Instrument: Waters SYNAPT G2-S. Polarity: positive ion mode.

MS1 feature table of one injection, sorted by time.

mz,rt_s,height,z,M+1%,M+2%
125.986,431,6.5e2,-,-,-
143.981,431,3.9e2,-,-,-
227.125,431,3.2e2,-,-,-
285.185,434,5.2e2,-,-,-
201.956,434,4.1e2,-,-,-
101.964,434,2.7e2,-,-,-
101.958,434,2.3e2,-,-,-
353.193,434,2.1e2,-,-,-
130.065,434,1.7e2,-,-,-
117.960,438,7.9e2,-,-,-
142.966,438,4.2e2,-,-,-
110.009,438,2.2e2,-,-,-
317.123,438,2.1e2,-,-,-
209.939,438,1.9e2,-,-,-
271.189,442,9.9e2,-,-,-
152.071,442,4.5e2,-,-,-
289.215,442,3.4e2,-,-,-
495.255,442,3.2e2,-,-,-
239.089,442,2.3e2,-,-,-
194.118,446,5.2e2,-,-,-
507.254,446,4.5e2,-,-,-
281.173,446,3.9e2,-,-,-
103.957,446,3.4e2,-,-,-
333.204,446,2.6e2,-,-,-
140.962,446,2.4e2,-,-,-
167.057,446,2.2e2,-,-,-
301.217,446,1.8e2,-,-,-
140.992,451,5.9e2,-,-,-
301.140,451,4.9e2,-,-,-
371.161,451,4.4e2,-,-,-
112.967,451,3.9e2,-,-,-
114.981,451,2.6e2,-,-,-
323.122,451,2.5e2,-,-,-
183.114,451,1.6e2,-,-,-
323.182,454,3.8e2,-,-,-
191.105,454,2.7e2,-,-,-
142.986,459,3.6e2,-,-,-
301.160,459,1.7e2,-,-,-
125.071,459,1.5e2,-,-,-
491.261,462,5.0e2,-,-,-
